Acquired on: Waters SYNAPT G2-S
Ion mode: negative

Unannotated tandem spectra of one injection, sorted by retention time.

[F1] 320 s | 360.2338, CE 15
strong (>30%): 116.051 360.235
medium (5-30%): 75.026 113.024 114.988 158.949 159.107 160.923 167.020 184.135 184.216 185.115 196.036 204.775 223.131 225.044 243.085 259.169 259.176 292.119 314.238 318.036

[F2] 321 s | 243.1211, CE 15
strong (>30%): 86.976 116.929 124.015 130.962 135.046 146.958 163.034 165.053 165.057 185.118 199.136 208.865 212.148

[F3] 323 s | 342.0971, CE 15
strong (>30%): 262.142
medium (5-30%): 135.044 202.234 263.146 342.097
weak (<5%): 66.005 95.121 108.899 113.022 115.012 122.035 122.040 134.039 191.071 191.077 213.257 258.865 264.143 274.110 278.135 280.217 322.670

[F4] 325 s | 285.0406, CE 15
strong (>30%): 106.043 161.096 162.099 205.083 205.089
medium (5-30%): 132.902 140.074 148.899 149.058 150.029 151.921 152.995 179.145 201.161 206.087 210.918 241.140
weak (<5%): 116.051 150.915 152.040 152.912 269.138

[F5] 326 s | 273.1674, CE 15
strong (>30%): 135.045 163.039 164.043
medium (5-30%): 99.083 120.080 122.039 128.078 130.070 136.054 137.935 161.999 162.090 163.077 178.062 200.134 207.896 211.132 229.146

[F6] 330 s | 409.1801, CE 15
strong (>30%): 233.153 409.180
medium (5-30%): 85.032 113.024 117.018 124.009 157.015 212.088 213.072 215.143 221.076 273.041 291.159 327.876 345.202 365.184 391.165
weak (<5%): 71.014 151.111 201.204 317.096 344.010

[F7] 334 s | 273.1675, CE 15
strong (>30%): 95.052 96.942 101.088 107.043 111.077 124.006 129.075 134.039 153.090 156.112 163.040 189.975 206.898 208.134 208.861 228.123
medium (5-30%): 81.954

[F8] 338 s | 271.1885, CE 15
strong (>30%): 87.010 111.032 136.936 150.949 153.090 155.105 159.101 163.038 173.119 185.060 203.987 211.238 253.145
medium (5-30%): 69.060 102.030 178.062

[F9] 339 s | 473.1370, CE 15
strong (>30%): 253.120 297.109 473.136
medium (5-30%): 85.029 107.050 113.024 121.066 145.064 175.025 189.054 254.124 298.113
weak (<5%): 99.010 117.019 119.050 129.019 131.050 133.064 165.054 190.057 252.108 299.115

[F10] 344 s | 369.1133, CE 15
strong (>30%): 135.045 163.040 178.061
medium (5-30%): 85.029 164.042 179.065 193.085
weak (<5%): 71.017 75.009 95.012 99.012 101.942 113.024 136.948 157.012 165.044 190.971 194.090 235.927 238.082 243.028 284.121

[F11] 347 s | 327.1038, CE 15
strong (>30%): 151.076
medium (5-30%): 85.030 122.036 152.079 259.119
weak (<5%): 52.927 113.021 113.026 129.018 135.048 135.074 147.176 157.916 160.150 170.111 190.159 226.098 246.081 250.153 271.716 286.133 291.180

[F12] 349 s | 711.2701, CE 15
strong (>30%): 85.031 162.019 223.088 261.904 271.763 273.107 279.066 343.147 347.163 372.139 427.191 450.879 497.656 607.265 607.282 611.242 646.368 711.271
medium (5-30%): 248.958 345.168 456.986 542.025

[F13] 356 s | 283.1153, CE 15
strong (>30%): 239.127 240.130
medium (5-30%): 125.095 137.097 151.110 195.138 221.163 269.134
weak (<5%): 52.918 77.044 95.049 107.048 116.101 151.114 154.123 173.059 177.093 177.127 221.117 249.843 265.094 283.118

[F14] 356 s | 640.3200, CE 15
strong (>30%): 640.320
medium (5-30%): 464.293 465.297
weak (<5%): 85.029 113.024 402.293 420.307 466.298 506.304 578.323 579.324 622.306 623.318

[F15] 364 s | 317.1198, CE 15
strong (>30%): 141.091
medium (5-30%): 85.029 95.013 113.024 142.096 149.059 171.082 193.035 216.041 231.063
weak (<5%): 99.998 101.024 107.048 113.096 115.006 130.023 142.092 143.087 147.044 159.042 162.025 289.063

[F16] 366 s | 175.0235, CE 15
strong (>30%): 86.975 91.019 135.083 161.044

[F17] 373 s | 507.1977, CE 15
strong (>30%): 57.033 113.024 171.101 175.023 191.068 193.035 201.112 217.119 225.742 291.195 294.207 329.222 330.234 333.197 333.208 335.174 335.185 391.238 446.279 460.866 464.293 507.193

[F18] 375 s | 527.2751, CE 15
strong (>30%): 113.024 271.120 527.278
medium (5-30%): 85.029 174.092 175.026 218.079 219.083 219.132 246.188 247.127 270.112 281.006 286.141 353.230 457.176 462.159 462.169 463.169 480.259 483.192 505.407

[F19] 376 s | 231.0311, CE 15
strong (>30%): 151.075
medium (5-30%): 122.037 152.079
weak (<5%): 123.040 231.030

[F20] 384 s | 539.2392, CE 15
strong (>30%): 539.239
medium (5-30%): 333.203
weak (<5%): 85.029 113.024 193.034 247.168 248.172 305.208 327.194 334.207 345.202 364.210 365.229 521.226

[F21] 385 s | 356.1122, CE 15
strong (>30%): 276.158 356.112
medium (5-30%): 135.044 277.160
weak (<5%): 122.036 191.070 278.165

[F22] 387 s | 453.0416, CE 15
strong (>30%): 113.024 233.152 277.141
medium (5-30%): 85.029 150.068 163.076 176.082 193.034 234.155 278.145 373.086 407.273
weak (<5%): 72.992 89.025 95.015 115.004 163.026 164.081 165.089 175.023 193.121 408.278

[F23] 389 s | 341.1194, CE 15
strong (>30%): 167.107
medium (5-30%): 85.029 113.024 165.091 168.109
weak (<5%): 71.014 89.023 95.015 99.010 115.004 121.103 166.095 168.113 185.026 299.214 309.035

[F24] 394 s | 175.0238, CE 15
strong (>30%): 159.890

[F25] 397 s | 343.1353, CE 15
strong (>30%): 167.107
medium (5-30%): 168.110
weak (<5%): 59.015 71.015 73.031 85.029 87.033 95.016 99.008 101.022 108.092 111.008 113.022 142.121 151.115 165.092 175.025 214.945 297.166 299.217 314.102 343.135

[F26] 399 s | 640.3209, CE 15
strong (>30%): 229.051 464.294 640.323
medium (5-30%): 85.032 113.024 126.951 146.058 178.086 209.082 230.055 230.060 269.137 338.194 412.118 437.172 465.136 465.295 481.352 625.342
weak (<5%): 149.097 247.094 572.323

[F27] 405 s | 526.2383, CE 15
strong (>30%): 446.283 447.287 526.238
medium (5-30%): 448.289
weak (<5%): 74.025 96.960 319.224 384.286 402.295 403.297 461.212 484.266

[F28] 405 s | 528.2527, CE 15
strong (>30%): 528.252
medium (5-30%): 446.284 447.287 448.288 461.212
weak (<5%): 74.025 85.030 89.025 96.959 113.023 353.229 403.293 430.287 449.292 453.223 462.208 462.221 462.277 463.228 484.267 490.133 511.248

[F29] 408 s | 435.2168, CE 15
strong (>30%): 435.216
medium (5-30%): 113.025 141.129 241.179 259.189
weak (<5%): 71.014 75.008 85.029 99.007 191.107 193.035 213.185 217.156 242.182 258.171 263.159 278.145 285.908 317.195 373.218 391.244 417.203

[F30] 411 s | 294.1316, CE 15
strong (>30%): 107.050 128.034 145.058 145.062 168.134 206.159 235.178 249.109
medium (5-30%): 80.026 108.052 109.044 123.033 187.007 193.082 198.121 208.136 233.097 235.133 236.186 271.031 277.136 279.177

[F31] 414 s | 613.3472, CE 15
strong (>30%): 613.347
weak (<5%): 595.338

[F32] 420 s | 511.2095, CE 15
strong (>30%): 85.029 113.024 334.167 337.235 446.282 465.238 493.273

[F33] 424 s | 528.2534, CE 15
strong (>30%): 448.299 528.254
medium (5-30%): 449.303
weak (<5%): 74.025 96.960 402.295 404.310 450.307

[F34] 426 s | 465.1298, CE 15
strong (>30%): 75.009 85.029 113.024 287.199 347.217 405.221 447.232

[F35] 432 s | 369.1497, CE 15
strong (>30%): 96.960
weak (<5%): 79.959 98.956 193.124

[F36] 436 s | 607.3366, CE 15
strong (>30%): 607.336
weak (<5%): 113.024 175.023 239.143 293.175 404.489 413.296 432.271 437.116 461.321 473.125 489.086 493.216 495.279 495.291 530.346 531.323 541.236 563.260 563.272 589.330 590.335

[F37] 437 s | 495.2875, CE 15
strong (>30%): 495.288
weak (<5%): 75.009 85.030 113.024 275.199 319.188 321.113 377.264 477.281 478.280

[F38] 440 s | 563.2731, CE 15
strong (>30%): 85.030 116.928 149.061 150.948 263.102 367.217 373.274 389.261 389.277 496.267 498.286 519.247 563.270
medium (5-30%): 193.034 249.060 346.191 401.809 431.159 435.229 467.252 496.255 496.291

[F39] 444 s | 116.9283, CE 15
strong (>30%): 99.926
medium (5-30%): 100.925 116.928

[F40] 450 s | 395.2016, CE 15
strong (>30%): 395.200
medium (5-30%): 79.958 85.028 92.886 103.004 107.050 113.024 377.196
weak (<5%): 72.993 92.082 100.934 112.047 123.846 130.039 180.188 198.174 219.277 249.944 269.322 276.712 351.254 387.188

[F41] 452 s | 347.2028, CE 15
strong (>30%): 71.098 75.009 85.027 86.033 96.962 100.936 113.021 117.035 127.051 147.065 155.143 156.893 162.022 171.136 176.925 196.062 249.147 279.157 288.067 304.186 307.922 347.201

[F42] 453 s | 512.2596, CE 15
strong (>30%): 432.305 512.260
medium (5-30%): 433.309 434.311
weak (<5%): 74.025 96.960 388.316 389.319

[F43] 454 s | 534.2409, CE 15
strong (>30%): 534.241
medium (5-30%): 96.960
weak (<5%): 118.941 306.720 323.733 382.207 396.287 414.294 437.231 438.236 439.247 440.243 469.263 472.245 483.706

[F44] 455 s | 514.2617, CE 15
strong (>30%): 432.306 433.308 514.261
medium (5-30%): 434.305 434.314
weak (<5%): 74.024 129.169 176.025 223.204 312.191 337.236 388.318 389.321 398.226 413.905 427.224 428.144 435.311 439.072 448.297 468.227 471.257

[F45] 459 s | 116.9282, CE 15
strong (>30%): 99.927 116.928
medium (5-30%): 83.930 101.923 104.088

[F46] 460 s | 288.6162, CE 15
strong (>30%): 96.961 179.148 207.860 210.098 225.122
medium (5-30%): 136.937 150.105 161.097 173.989 230.833 257.137 272.015

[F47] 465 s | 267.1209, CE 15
strong (>30%): 179.142 223.132
medium (5-30%): 163.112 177.129 180.145 224.137 225.141 252.753
weak (<5%): 63.883 97.067 97.964 99.083 115.856 116.025 125.095 152.969 156.858 197.067 200.883 205.941 210.082 248.825

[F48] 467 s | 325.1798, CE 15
strong (>30%): 183.011 325.180
medium (5-30%): 119.050 170.004 184.014
weak (<5%): 120.054 185.007 185.019 197.027 198.032 212.045 225.057 295.216

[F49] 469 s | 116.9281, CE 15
strong (>30%): 99.926
medium (5-30%): 116.927 116.930

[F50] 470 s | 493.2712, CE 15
strong (>30%): 493.271
weak (<5%): 75.009 85.026 85.030 98.926 113.025 124.035 189.182 197.221 206.894 289.124 317.243 329.702 365.190 409.123 412.826 433.252 437.276 445.927 475.252 475.261 478.555

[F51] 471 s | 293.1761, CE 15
strong (>30%): 96.961 293.176
medium (5-30%): 168.017 193.158 197.024 200.098 232.829 263.162
weak (<5%): 95.953 148.899 149.897 159.894 183.012 230.122

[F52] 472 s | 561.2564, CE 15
strong (>30%): 134.018 146.920 157.014 279.830 408.122 409.421 435.140 469.106 493.272 495.209 496.109
medium (5-30%): 112.985 161.871 163.869 234.830 317.841 363.726 493.254 494.270 515.253 517.305 559.594

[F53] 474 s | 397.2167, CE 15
strong (>30%): 397.215
medium (5-30%): 112.989 196.871 223.167 223.172 224.183 253.192 275.197 279.190 315.252 354.097 379.208
weak (<5%): 57.035 95.014 102.931 104.008 112.017 113.025 186.865 311.892 325.176 334.782

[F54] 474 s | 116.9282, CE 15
strong (>30%): 99.925 116.928
medium (5-30%): 101.924

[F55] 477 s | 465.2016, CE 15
strong (>30%): 89.025 96.961 116.928 151.017 161.892 235.172 260.176 293.120 364.101 377.120 383.202 393.806 397.216 421.221
medium (5-30%): 175.113 191.147 231.013 283.889 291.151 293.211 355.149 371.130

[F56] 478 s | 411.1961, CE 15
strong (>30%): 235.169
medium (5-30%): 85.029 113.025 236.172
weak (<5%): 58.039 84.021 95.014 99.009 117.021 175.023 187.816 193.032 208.943 212.774 225.872 246.719 267.158 328.181 387.084 389.864 390.913 408.168

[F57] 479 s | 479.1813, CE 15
strong (>30%): 96.961 103.113 129.095 169.878 169.889 208.840 215.016 235.170 236.167 300.799 303.195 313.254 326.177 348.771 349.212 368.295 376.099 383.142 405.082 422.856 427.230 438.150

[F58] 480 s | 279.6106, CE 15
strong (>30%): 96.961 116.931 116.995 168.032 194.159 226.060 232.927
medium (5-30%): 214.921 267.076

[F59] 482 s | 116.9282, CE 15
strong (>30%): 99.926
medium (5-30%): 96.183 116.927

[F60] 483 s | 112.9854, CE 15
strong (>30%): 99.926
medium (5-30%): 97.930

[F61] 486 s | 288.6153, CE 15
strong (>30%): 96.961 128.059 166.949 207.059
medium (5-30%): 82.900 83.120 83.899 124.008 125.020 155.951 160.952 175.075 188.082 192.941 199.173 220.957 231.134 249.163 253.883 261.831 262.332 276.150

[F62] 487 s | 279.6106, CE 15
strong (>30%): 96.959 98.955 150.068 182.065 237.053 255.069

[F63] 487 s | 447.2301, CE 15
strong (>30%): 447.231
medium (5-30%): 255.169 265.805 271.204 286.869 351.159 368.131 372.333 373.265 391.228 429.220
weak (<5%): 218.879 238.837 313.214 358.761 376.294
